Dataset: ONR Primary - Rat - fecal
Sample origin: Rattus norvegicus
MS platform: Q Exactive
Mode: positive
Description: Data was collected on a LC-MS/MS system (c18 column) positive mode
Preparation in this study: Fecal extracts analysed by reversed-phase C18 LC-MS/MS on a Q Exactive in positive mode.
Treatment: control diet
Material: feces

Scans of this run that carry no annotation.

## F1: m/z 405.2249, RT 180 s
MZ;intensity
70.0657;58
84.0813;102
86.0969;62
233.9783;50
256.1577;57
387.2133;62
405.2261;1000

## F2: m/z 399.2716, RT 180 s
MZ;intensity
70.0653;48
84.0809;42
96.0807;31
130.0861;35
176.0919;29
190.8529;32
229.1554;49
275.1487;30
364.0450;36
399.2717;1000

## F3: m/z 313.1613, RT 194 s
MZ;intensity
77.0051;30
84.9595;37
85.9730;29
192.9107;41
248.9002;147
266.9124;60
313.1618;1000

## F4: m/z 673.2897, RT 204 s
MZ;intensity
285.1610;75
343.1652;311
344.1730;1000
345.1781;110
673.2841;63

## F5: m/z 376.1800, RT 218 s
MZ;intensity
149.0968;60
173.1337;63
184.0429;151
213.1642;86
231.1756;315
313.1458;1000
314.1489;77
330.1721;56
335.0618;153
376.1763;64

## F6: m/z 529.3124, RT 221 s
MZ;intensity
122.0266;72
124.0426;423
206.0839;84
221.2146;65
228.0532;73
325.0972;84
335.2343;106
376.1287;71
496.0420;69
529.3134;1000

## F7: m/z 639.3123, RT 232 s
MZ;intensity
61.0618;53
102.8508;63
163.0838;60
212.0658;436
224.0656;721
269.9737;59
345.1549;1000
346.1580;77
389.1437;389
514.2279;227

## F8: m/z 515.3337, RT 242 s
MZ;intensity
85.0649;110
124.0427;1000
150.0727;77
175.0296;58
399.3676;76

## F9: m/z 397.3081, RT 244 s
MZ;intensity
95.0856;77
102.9731;51
107.0855;52
109.1016;62
144.9215;49
147.1166;52
159.1169;57
272.7341;49
379.2995;54
397.3048;1000

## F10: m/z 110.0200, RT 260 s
MZ;intensity
67.0546;99
77.9989;84
87.0041;1000
88.0042;70
96.0092;149

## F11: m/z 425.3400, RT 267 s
MZ;intensity
81.0701;103
105.0699;62
107.0854;101
159.1171;72
170.1713;69
177.0549;72
193.9937;71
220.9017;73
347.9347;67
425.3368;1000

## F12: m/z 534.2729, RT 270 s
MZ;intensity
160.0345;93
411.2211;172
429.2303;436
447.2414;996
448.2501;78
465.2523;1000
483.2625;69
493.2464;73
511.2595;250
534.2650;68

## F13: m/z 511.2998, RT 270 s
MZ;intensity
86.0965;94
138.0526;276
189.0525;242
256.1309;270
302.1358;842
306.2460;75
369.2159;458
415.2206;1000
447.2451;81
511.3031;488

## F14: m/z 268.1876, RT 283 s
MZ;intensity
93.0699;38
215.1196;54
224.1250;124
250.1777;776
268.1878;1000

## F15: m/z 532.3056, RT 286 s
MZ;intensity
130.0215;29
210.8406;28
220.9542;33
463.2365;35
532.3051;1000

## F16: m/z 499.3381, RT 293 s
MZ;intensity
75.0266;134
92.0531;25
116.9233;14
147.1170;16
195.8284;13
499.3404;1000

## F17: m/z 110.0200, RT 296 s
MZ;intensity
67.0545;69
77.9989;76
87.0041;1000
88.0042;93
96.0093;142

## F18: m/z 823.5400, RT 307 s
MZ;intensity
81.0702;59
415.2815;158
431.2470;661
449.2579;1000
449.3150;49
450.2618;140

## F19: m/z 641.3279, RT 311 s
MZ;intensity
212.0661;397
224.0659;1000
225.0697;57
315.1678;134
337.1489;556
349.1521;96

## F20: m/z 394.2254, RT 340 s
MZ;intensity
335.1888;487
353.2002;1000
354.2057;63
371.2112;427

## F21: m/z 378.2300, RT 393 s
MZ;intensity
80.9480;44
154.8240;49
163.0759;50
216.2076;45
243.0904;246
261.1000;73
319.1948;357
337.2045;1000
338.2080;89
355.2161;571

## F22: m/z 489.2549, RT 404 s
MZ;intensity
82.9448;263
90.9766;340
102.0547;43
105.0695;47
121.1010;46
231.1320;60
235.9333;50
421.2692;1000
422.2696;99
489.2572;101

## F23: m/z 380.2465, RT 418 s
MZ;intensity
168.9882;45
174.9917;63
180.9960;53
192.0630;52
213.1445;43
310.9022;42
321.2110;489
336.2830;44
339.2206;1000
357.2314;579

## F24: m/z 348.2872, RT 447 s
MZ;intensity
90.9768;189
307.2236;1000
308.2270;46
348.2882;507

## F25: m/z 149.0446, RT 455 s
MZ;intensity
105.0335;289
121.0284;1000
123.9653;186
136.1062;216

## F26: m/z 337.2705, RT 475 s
MZ;intensity
63.0919;40
64.9778;218
66.9059;42
81.0699;59
94.9351;53
97.1020;48
169.0677;47
174.9904;46
189.0057;87
337.2711;1000

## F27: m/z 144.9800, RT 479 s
MZ;intensity
62.9294;188
103.9555;122
121.9661;1000
144.9821;56

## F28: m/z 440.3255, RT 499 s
MZ;intensity
90.9766;25
158.0339;215
159.0377;9
305.2813;39
440.3260;1000

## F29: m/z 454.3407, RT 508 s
MZ;intensity
172.0491;109
182.8949;33
188.1374;19
200.2333;23
250.9813;22
305.2815;92
454.3418;1000

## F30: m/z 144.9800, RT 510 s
MZ;intensity
62.9294;202
103.9555;126
121.9660;1000
144.9820;63

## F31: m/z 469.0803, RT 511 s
MZ;intensity
57.5087;46
62.8257;40
70.5568;38
73.2476;37
131.6702;48
184.8893;120
187.0362;218
205.3253;58
469.0804;1000

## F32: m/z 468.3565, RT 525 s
MZ;intensity
90.9764;9
128.0293;8
154.8772;9
184.8891;13
186.0654;121
305.2821;98
416.9446;11
468.3571;1000

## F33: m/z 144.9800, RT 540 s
MZ;intensity
62.9294;181
103.9555;134
121.9661;1000
144.9820;59

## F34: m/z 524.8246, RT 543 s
MZ;intensity
159.2075;50
184.8891;1000
185.8900;63
252.8756;605
310.9334;52
320.8633;331
496.6714;52

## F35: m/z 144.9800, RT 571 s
MZ;intensity
62.9295;175
103.9556;132
121.9662;1000
144.9821;68

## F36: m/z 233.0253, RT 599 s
MZ;intensity
57.9332;49
70.8787;55
73.0500;56
87.9770;580
102.9806;64
104.0083;1000
105.0035;129
128.8743;59
147.0146;322
174.1278;84

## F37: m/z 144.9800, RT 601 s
MZ;intensity
62.9295;164
103.9556;112
121.9661;1000
144.9821;72

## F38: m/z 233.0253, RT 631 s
MZ;intensity
62.0405;56
87.9769;562
104.0082;1000
105.0039;66
132.8221;59
147.0140;111
210.8990;102

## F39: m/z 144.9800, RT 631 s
MZ;intensity
62.9294;186
103.9555;124
121.9660;1000
144.9820;66

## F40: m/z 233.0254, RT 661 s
MZ;intensity
87.9771;559
104.0083;1000
105.0033;97
110.9351;56
147.0141;346
174.1287;78

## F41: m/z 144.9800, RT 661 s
MZ;intensity
62.9294;174
103.9555;120
121.9661;1000
144.9821;62

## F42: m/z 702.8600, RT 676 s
MZ;intensity
59.0497;116
90.9768;479
107.0199;55
158.9643;517
212.1184;57
226.9520;1000
274.7745;56
427.1313;63

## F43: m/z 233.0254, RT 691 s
MZ;intensity
87.9770;572
95.9233;67
104.0084;1000
108.9495;52
147.0143;139
174.1281;111
182.9558;67

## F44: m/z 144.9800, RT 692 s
MZ;intensity
62.9294;194
103.9555;129
121.9661;1000
144.9821;63

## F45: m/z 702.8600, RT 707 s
MZ;intensity
90.9765;567
158.9640;614
226.9514;1000
294.9365;45
362.9261;95

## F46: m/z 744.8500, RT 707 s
MZ;intensity
64.9777;519
90.9764;57
158.9639;56
200.9521;1000
336.9266;232
404.9144;49

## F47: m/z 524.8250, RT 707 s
MZ;intensity
184.8887;1000
185.8896;48
252.8761;813
253.8780;51
320.8633;392
388.8534;51

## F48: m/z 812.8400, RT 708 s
MZ;intensity
64.9777;628
90.9768;161
158.9642;41
200.9518;1000
226.9516;127
336.9268;371
